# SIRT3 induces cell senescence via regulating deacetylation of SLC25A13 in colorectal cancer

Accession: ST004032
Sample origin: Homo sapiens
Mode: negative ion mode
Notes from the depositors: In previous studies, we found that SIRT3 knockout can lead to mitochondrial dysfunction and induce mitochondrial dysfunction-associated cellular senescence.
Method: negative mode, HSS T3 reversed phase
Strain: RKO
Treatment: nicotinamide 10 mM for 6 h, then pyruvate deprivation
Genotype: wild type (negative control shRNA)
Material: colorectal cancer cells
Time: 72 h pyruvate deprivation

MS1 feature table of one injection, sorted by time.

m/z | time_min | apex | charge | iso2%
646.853 | 0.75 | 4.8e5 | - | -
516.876 | 0.75 | 4.6e5 | - | -
892.330 | 0.75 | 4.5e5 | - | -
862.849 | 0.75 | 3.8e5 | - | -
621.007 | 0.75 | 3.6e5 | - | -
490.898 | 0.75 | 3.3e5 | - | -
196.945 | 0.77 | 9.7e5 | - | -
96.836 | 0.77 | 9.5e5 | - | -
368.756 | 0.81 | 1.0e6 | - | -
396.790 | 0.81 | 9.5e5 | - | -
179.054 | 0.83 | 1.6e6 | - | -
350.764 | 0.83 | 1.5e6 | - | -
236.844 | 0.83 | 1.4e6 | - | -
398.787 | 0.83 | 1.2e6 | - | -
466.728 | 0.83 | 1.0e6 | - | -
414.733 | 0.83 | 7.5e5 | - | -
310.797 | 0.83 | 7.1e5 | - | -
400.784 | 0.83 | 6.0e5 | - | -
226.815 | 0.84 | 1.7e6 | - | -
528.654 | 0.84 | 1.7e6 | - | -
508.667 | 0.84 | 1.3e6 | - | -
189.003 | 0.84 | 1.3e6 | - | -
466.702 | 0.84 | 1.3e6 | - | -
458.649 | 0.84 | 1.2e6 | - | -
472.692 | 0.84 | 1.2e6 | - | -
484.672 | 0.84 | 9.8e5 | - | -
224.818 | 0.84 | 9.1e5 | - | -
166.859 | 0.84 | 8.8e5 | - | -
168.856 | 0.84 | 7.3e5 | - | -
308.800 | 0.84 | 6.7e5 | - | -
382.720 | 0.86 | 1.8e6 | - | -
346.774 | 0.86 | 1.7e6 | - | -
564.583 | 0.86 | 1.7e6 | - | -
404.732 | 0.86 | 1.7e6 | - | -
450.758 | 0.86 | 1.6e6 | - | -
518.604 | 0.86 | 1.4e6 | - | -
288.768 | 0.86 | 1.3e6 | - | -
288.815 | 0.86 | 1.3e6 | - | -
406.729 | 0.86 | 1.2e6 | - | -
214.835 | 0.86 | 1.2e6 | - | -
344.777 | 0.86 | 1.2e6 | - | -
211.969 | 0.86 | 1.2e6 | - | -
286.818 | 0.86 | 1.1e6 | - | -
274.791 | 0.86 | 1.1e6 | - | -
255.928 | 0.86 | 1.1e6 | - | -
191.984 | 0.86 | 1.1e6 | - | -
402.735 | 0.86 | 1.0e6 | - | -
269.928 | 0.86 | 1.0e6 | - | -
530.650 | 0.86 | 8.3e5 | - | -
228.812 | 0.86 | 8.2e5 | - | -
394.796 | 0.86 | 7.9e5 | - | -
315.883 | 0.86 | 7.5e5 | - | -
183.961 | 0.86 | 7.2e5 | - | -
452.755 | 0.86 | 6.5e5 | - | -
424.717 | 0.86 | 5.1e5 | - | -
277.050 | 0.87 | 1.7e6 | - | -
272.006 | 0.87 | 1.6e6 | - | -
448.762 | 0.87 | 1.5e6 | - | -
134.893 | 0.87 | 1.3e6 | - | -
380.937 | 0.87 | 1.1e6 | - | -
199.966 | 0.87 | 8.5e5 | - | -
301.924 | 0.87 | 6.6e5 | - | -
408.774 | 0.87 | 5.9e5 | - | -
350.029 | 0.88 | 1.8e6 | - | -
412.029 | 0.88 | 1.8e6 | - | -
461.861 | 0.88 | 1.5e6 | - | -
299.918 | 0.88 | 1.5e6 | - | -
216.879 | 0.88 | 1.4e6 | - | -
243.037 | 0.88 | 1.4e6 | - | -
261.108 | 0.88 | 1.2e6 | - | -
221.974 | 0.88 | 1.2e6 | - | -
309.967 | 0.88 | 1.1e6 | - | -
206.065 | 0.88 | 1.1e6 | - | -
252.856 | 0.88 | 1.0e6 | - | -
419.876 | 0.88 | 9.4e5 | - | -
301.915 | 0.88 | 9.0e5 | - | -
220.031 | 0.88 | 8.4e5 | - | -
525.857 | 0.88 | 8.2e5 | - | -
406.776 | 0.88 | 7.4e5 | - | -
296.868 | 0.88 | 6.3e5 | - | -
643.817 | 0.88 | 5.9e5 | - | -
325.959 | 0.90 | 1.7e6 | - | -
625.879 | 0.90 | 1.7e6 | - | -
523.861 | 0.90 | 1.5e6 | - | -
256.048 | 0.90 | 1.4e6 | - | -
361.918 | 0.90 | 1.4e6 | - | -
277.032 | 0.90 | 1.4e6 | - | -
467.899 | 0.90 | 1.4e6 | - | -
334.006 | 0.90 | 1.4e6 | - | -
237.987 | 0.90 | 1.3e6 | - | -
647.860 | 0.90 | 1.3e6 | - | -
585.860 | 0.90 | 1.2e6 | - | -
267.071 | 0.90 | 1.1e6 | - | -
401.936 | 0.90 | 1.1e6 | - | -
379.928 | 0.90 | 1.1e6 | - | -
236.076 | 0.90 | 1.1e6 | - | -
357.946 | 0.90 | 9.8e5 | - | -
312.024 | 0.90 | 9.4e5 | - | -
301.980 | 0.90 | 8.6e5 | - | -
110.983 | 0.90 | 8.3e5 | - | -
280.034 | 0.90 | 8.2e5 | - | -
242.050 | 0.90 | 7.9e5 | - | -
228.859 | 0.90 | 7.5e5 | - | -
354.020 | 0.90 | 7.2e5 | - | -
365.000 | 0.90 | 6.4e5 | - | -
147.045 | 0.90 | 3.7e5 | - | -
353.088 | 0.91 | 1.7e6 | - | -
483.939 | 0.91 | 1.6e6 | - | -
129.017 | 0.91 | 1.6e6 | - | -
576.803 | 0.91 | 1.5e6 | - | -
358.007 | 0.91 | 1.4e6 | - | -
420.007 | 0.91 | 1.1e6 | - | -
346.990 | 0.91 | 1.1e6 | - | -
330.058 | 0.91 | 1.1e6 | - | -
290.860 | 0.91 | 9.9e5 | - | -
312.860 | 0.91 | 8.7e5 | - | -
142.973 | 0.91 | 8.5e5 | - | -
258.037 | 0.91 | 7.6e5 | - | -
241.011 | 0.91 | 7.3e5 | - | -
303.001 | 0.91 | 6.7e5 | - | -
696.760 | 0.91 | 6.3e5 | - | -
253.049 | 0.92 | 1.7e6 | - | -
554.821 | 0.92 | 1.6e6 | - | -
207.008 | 0.92 | 1.5e6 | - | -
532.839 | 0.92 | 1.5e6 | - | -
98.972 | 0.92 | 1.3e6 | - | -
348.818 | 0.92 | 1.1e6 | - | -
387.008 | 0.92 | 1.1e6 | - | -
254.901 | 0.92 | 1.1e6 | - | -
264.071 | 0.92 | 1.1e6 | - | -
164.037 | 0.92 | 9.7e5 | - | -
126.903 | 0.92 | 9.6e5 | - | -
210.027 | 0.92 | 9.5e5 | - | -
221.833 | 0.92 | 8.5e5 | - | -
82.970 | 0.92 | 8.4e5 | - | -
138.913 | 0.92 | 8.4e5 | - | -
218.065 | 0.92 | 8.1e5 | - | -
286.969 | 0.92 | 8.0e5 | - | -
410.818 | 0.92 | 8.0e5 | - | -
478.826 | 0.92 | 7.8e5 | - | -
172.898 | 0.92 | 7.0e5 | - | -
596.915 | 0.92 | 6.7e5 | - | -
230.857 | 0.92 | 6.0e5 | - | -
196.949 | 0.92 | 5.0e5 | - | -
304.943 | 0.94 | 1.8e6 | - | -
290.964 | 0.94 | 1.7e6 | - | -
396.841 | 0.94 | 1.6e6 | - | -
436.938 | 0.94 | 1.6e6 | - | -
228.964 | 0.94 | 1.4e6 | - | -
398.024 | 0.94 | 1.4e6 | - | -
256.875 | 0.94 | 1.3e6 | - | -
374.938 | 0.94 | 1.3e6 | - | -
454.800 | 0.94 | 1.0e6 | - | -
318.875 | 0.94 | 9.3e5 | - | -
376.935 | 0.94 | 8.5e5 | - | -
388.940 | 0.94 | 8.3e5 | - | -
326.987 | 0.94 | 7.8e5 | - | -
348.922 | 0.94 | 7.1e5 | - | -
494.897 | 0.94 | 6.7e5 | - | -
158.924 | 0.94 | 6.5e5 | - | -
105.017 | 0.94 | 6.3e5 | - | -
80.961 | 0.94 | 6.1e5 | - | -
230.961 | 0.94 | 4.3e5 | - | -
268.982 | 0.95 | 1.5e6 | - | -
408.990 | 0.95 | 1.2e6 | - | -
136.861 | 0.95 | 9.8e5 | - | -
358.053 | 0.95 | 9.2e5 | - | -
220.081 | 0.95 | 6.7e5 | - | -
197.021 | 0.95 | 5.9e5 | - | -
257.055 | 0.95 | 5.5e5 | - | -
354.060 | 0.95 | 5.3e5 | - | -
233.076 | 0.97 | 1.7e6 | - | -
280.103 | 0.97 | 1.3e6 | - | -
486.014 | 0.97 | 1.3e6 | - | -
379.081 | 0.97 | 1.2e6 | - | -
760.259 | 0.97 | 1.2e6 | - | -
234.014 | 0.97 | 1.0e6 | - | -
388.063 | 0.97 | 9.7e5 | - | -
439.084 | 0.97 | 7.2e5 | - | -
166.831 | 0.97 | 5.9e5 | - | -
96.937 | 0.97 | 3.5e5 | - | -
274.103 | 0.98 | 1.8e6 | - | -
191.018 | 0.98 | 1.7e6 | - | -
260.088 | 0.98 | 1.7e6 | - | -
420.020 | 0.98 | 1.6e6 | - | -
347.074 | 0.98 | 1.6e6 | - | -
217.082 | 0.98 | 1.4e6 | - | -
266.087 | 0.98 | 1.4e6 | - | -
190.070 | 0.98 | 1.4e6 | - | -
380.002 | 0.98 | 1.2e6 | - | -
290.087 | 0.98 | 1.1e6 | - | -
308.977 | 0.98 | 1.1e6 | - | -
402.993 | 0.98 | 9.7e5 | - | -
82.952 | 0.98 | 7.6e5 | - | -
202.995 | 0.98 | 7.3e5 | - | -
268.959 | 0.98 | 7.1e5 | - | -
326.095 | 0.98 | 6.8e5 | - | -
153.867 | 0.98 | 6.6e5 | - | -
119.033 | 0.98 | 6.2e5 | - | -
442.001 | 0.98 | 5.0e5 | - | -
418.111 | 0.98 | 4.7e5 | - | -
634.127 | 1.00 | 1.5e6 | - | -
644.027 | 1.00 | 1.4e6 | - | -
824.007 | 1.00 | 1.2e6 | - | -
354.103 | 1.00 | 1.1e6 | - | -
96.836 | 1.00 | 9.8e5 | - | -
162.976 | 1.00 | 7.9e5 | - | -
466.012 | 1.00 | 7.7e5 | - | -
391.015 | 1.00 | 6.8e5 | - | -
540.962 | 1.00 | 6.0e5 | - | -
80.671 | 1.00 | 5.2e5 | - | -
445.014 | 1.00 | 4.0e5 | - | -
172.841 | 1.01 | 1.0e6 | - | -
845.987 | 1.01 | 8.1e5 | - | -
867.971 | 1.01 | 8.0e5 | - | -
805.970 | 1.01 | 6.7e5 | - | -
223.830 | 1.01 | 5.4e5 | - | -
117.017 | 1.02 | 1.7e6 | - | -
80.973 | 1.02 | 1.6e6 | - | -
310.930 | 1.02 | 1.5e6 | - | -
124.999 | 1.02 | 1.1e6 | - | -
174.838 | 1.02 | 1.1e6 | - | -
270.912 | 1.02 | 1.0e6 | - | -
131.033 | 1.02 | 8.7e5 | - | -
393.042 | 1.02 | 7.2e5 | - | -
415.024 | 1.02 | 5.8e5 | - | -
430.889 | 1.02 | 5.7e5 | - | -
327.008 | 1.02 | 4.4e5 | - | -
197.814 | 1.02 | 3.9e5 | - | -
348.970 | 1.02 | 3.7e5 | - | -
312.860 | 1.02 | 2.7e5 | - | -
350.948 | 1.04 | 1.6e6 | - | -
257.878 | 1.04 | 1.5e6 | - | -
332.912 | 1.04 | 1.2e6 | - | -
259.875 | 1.04 | 1.1e6 | - | -
302.048 | 1.04 | 1.1e6 | - | -
214.950 | 1.04 | 1.0e6 | - | -
293.855 | 1.04 | 9.5e5 | - | -
248.930 | 1.04 | 8.2e5 | - | -
295.852 | 1.04 | 6.5e5 | - | -
272.909 | 1.04 | 6.1e5 | - | -
470.907 | 1.04 | 5.8e5 | - | -
296.998 | 1.04 | 5.8e5 | - | -
408.976 | 1.04 | 5.6e5 | - | -
230.961 | 1.04 | 5.3e5 | - | -
452.871 | 1.04 | 5.2e5 | - | -
312.928 | 1.04 | 4.9e5 | - | -
492.889 | 1.04 | 4.8e5 | - | -
201.000 | 1.04 | 4.4e5 | - | -
334.909 | 1.04 | 4.1e5 | - | -
323.962 | 1.04 | 3.9e5 | - | -
181.037 | 1.04 | 3.5e5 | - | -
218.873 | 1.04 | 3.5e5 | - | -
220.870 | 1.04 | 3.4e5 | - | -
172.898 | 1.04 | 3.3e5 | - | -
596.914 | 1.04 | 2.9e5 | - | -
352.860 | 1.04 | 2.9e5 | - | -
370.886 | 1.04 | 2.8e5 | - | -
452.803 | 1.05 | 7.4e5 | - | -
336.049 | 1.05 | 5.7e5 | - | -
358.090 | 1.05 | 5.2e5 | - | -
388.758 | 1.05 | 4.7e5 | - | -
390.871 | 1.05 | 4.5e5 | - | -
228.859 | 1.05 | 4.1e5 | - | -
368.889 | 1.05 | 4.0e5 | - | -
189.987 | 1.05 | 3.9e5 | - | -
265.020 | 1.05 | 3.9e5 | - | -
330.868 | 1.05 | 3.4e5 | - | -
318.875 | 1.05 | 3.4e5 | - | -
392.868 | 1.05 | 3.4e5 | - | -
410.922 | 1.05 | 3.3e5 | - | -
294.823 | 1.05 | 3.1e5 | - | -
199.018 | 1.05 | 3.1e5 | - | -
348.818 | 1.05 | 3.0e5 | - | -
319.042 | 1.05 | 2.9e5 | - | -
357.946 | 1.05 | 2.9e5 | - | -
394.797 | 1.05 | 2.9e5 | - | -
319.006 | 1.05 | 2.8e5 | - | -
346.774 | 1.05 | 2.7e5 | - | -
218.931 | 1.05 | 2.6e5 | - | -
187.071 | 1.07 | 6.4e5 | - | -
340.988 | 1.07 | 5.4e5 | - | -
155.008 | 1.07 | 5.2e5 | - | -
178.814 | 1.07 | 4.3e5 | - | -
244.940 | 1.07 | 4.2e5 | - | -
453.017 | 1.07 | 3.4e5 | - | -
410.818 | 1.07 | 3.2e5 | - | -
347.823 | 1.07 | 3.2e5 | - | -
446.883 | 1.07 | 3.2e5 | - | -
317.928 | 1.07 | 3.1e5 | - | -
104.033 | 1.07 | 2.9e5 | - | -
164.010 | 1.07 | 2.7e5 | - | -
237.896 | 1.07 | 2.5e5 | - | -
365.000 | 1.07 | 2.4e5 | - | -
494.897 | 1.07 | 2.3e5 | - | -
148.048 | 1.07 | 2.3e5 | - | -
330.877 | 1.07 | 2.1e5 | - | -
326.925 | 1.08 | 1.5e6 | - | -
273.001 | 1.08 | 1.3e6 | - | -
203.797 | 1.08 | 9.5e5 | - | -
186.864 | 1.08 | 8.2e5 | - | -
224.838 | 1.08 | 7.8e5 | - | -
284.841 | 1.08 | 7.5e5 | - | -
313.043 | 1.08 | 6.9e5 | - | -
292.826 | 1.08 | 4.1e5 | - | -
283.944 | 1.08 | 3.5e5 | - | -
218.799 | 1.08 | 3.5e5 | - | -
288.815 | 1.08 | 3.5e5 | - | -
514.802 | 1.08 | 3.4e5 | - | -
309.849 | 1.08 | 3.3e5 | - | -
303.001 | 1.08 | 2.5e5 | - | -
386.761 | 1.08 | 2.4e5 | - | -
273.873 | 1.10 | 1.3e6 | - | -
264.925 | 1.10 | 1.1e6 | - | -
242.943 | 1.10 | 1.1e6 | - | -
424.902 | 1.10 | 6.3e5 | - | -
275.870 | 1.10 | 5.4e5 | - | -
310.863 | 1.10 | 5.3e5 | - | -
280.800 | 1.10 | 4.2e5 | - | -
266.922 | 1.10 | 4.1e5 | - | -
350.815 | 1.10 | 3.3e5 | - | -
448.761 | 1.10 | 3.3e5 | - | -
328.079 | 1.10 | 3.1e5 | - | -
205.006 | 1.10 | 2.6e5 | - | -
371.849 | 1.10 | 2.6e5 | - | -
294.982 | 1.10 | 2.6e5 | - | -
199.000 | 1.10 | 2.6e5 | - | -
194.802 | 1.10 | 2.2e5 | - | -
199.966 | 1.10 | 2.2e5 | - | -
168.830 | 1.10 | 2.1e5 | - | -
267.007 | 1.10 | 2.1e5 | - | -
246.045 | 1.10 | 1.9e5 | - | -
96.937 | 1.10 | 1.9e5 | - | -
282.961 | 1.11 | 1.0e6 | - | -
402.920 | 1.11 | 8.1e5 | - | -
197.797 | 1.11 | 6.5e5 | - | -
358.007 | 1.11 | 5.6e5 | - | -
392.959 | 1.11 | 3.0e5 | - | -
336.838 | 1.11 | 2.7e5 | - | -
197.716 | 1.11 | 2.6e5 | - | -
326.758 | 1.11 | 2.4e5 | - | -
402.756 | 1.11 | 2.2e5 | - | -
394.974 | 1.11 | 2.1e5 | - | -
197.794 | 1.11 | 2.1e5 | - | -
200.804 | 1.13 | 1.2e6 | - | -
254.990 | 1.13 | 6.3e5 | - | -
154.973 | 1.13 | 4.6e5 | - | -
384.883 | 1.13 | 3.9e5 | - | -
370.977 | 1.13 | 3.8e5 | - | -
322.884 | 1.13 | 3.5e5 | - | -
177.843 | 1.13 | 3.4e5 | - | -
390.755 | 1.13 | 3.1e5 | - | -
404.800 | 1.13 | 2.8e5 | - | -
165.835 | 1.13 | 2.2e5 | - | -
285.941 | 1.13 | 2.2e5 | - | -
195.721 | 1.13 | 2.1e5 | - | -
345.826 | 1.14 | 4.2e5 | - | -
179.840 | 1.14 | 3.8e5 | - | -
282.797 | 1.14 | 3.4e5 | - | -
224.802 | 1.14 | 2.6e5 | - | -
504.842 | 1.14 | 1.9e5 | - | -
324.881 | 1.14 | 1.7e5 | - | -
222.841 | 1.16 | 1.3e6 | - | -
164.838 | 1.16 | 9.3e5 | - | -
195.800 | 1.16 | 4.1e5 | - | -
458.946 | 1.16 | 3.6e5 | - | -
448.016 | 1.16 | 3.3e5 | - | -
340.755 | 1.16 | 3.0e5 | - | -
344.797 | 1.16 | 2.6e5 | - | -
286.933 | 1.16 | 2.5e5 | - | -
192.989 | 1.16 | 2.4e5 | - | -
216.918 | 1.16 | 2.0e5 | - | -
195.898 | 1.16 | 1.9e5 | - | -
393.831 | 1.16 | 1.9e5 | - | -
341.792 | 1.16 | 1.8e5 | - | -
334.061 | 1.16 | 1.6e5 | - | -
268.959 | 1.16 | 1.5e5 | - | -
158.845 | 1.17 | 1.1e6 | - | -
188.865 | 1.17 | 3.6e5 | - | -
135.028 | 1.17 | 2.7e5 | - | -
286.839 | 1.17 | 2.6e5 | - | -
402.009 | 1.17 | 2.4e5 | - | -
306.823 | 1.17 | 2.3e5 | - | -
418.928 | 1.17 | 2.0e5 | - | -
197.718 | 1.17 | 2.0e5 | - | -
302.782 | 1.17 | 1.9e5 | - | -
284.796 | 1.17 | 1.8e5 | - | -
222.793 | 1.17 | 1.7e5 | - | -
424.073 | 1.17 | 1.6e5 | - | -
463.852 | 1.17 | 1.5e5 | - | -
404.052 | 1.19 | 4.3e5 | - | -
220.796 | 1.19 | 3.5e5 | - | -
330.959 | 1.19 | 2.3e5 | - | -
338.758 | 1.19 | 2.1e5 | - | -
426.034 | 1.20 | 5.2e5 | - | -
118.028 | 1.20 | 2.8e5 | - | -
465.849 | 1.20 | 1.2e5 | - | -
439.682 | 1.22 | 2.3e5 | - | -
469.710 | 1.22 | 1.5e5 | - | -
224.932 | 1.22 | 1.5e5 | - | -
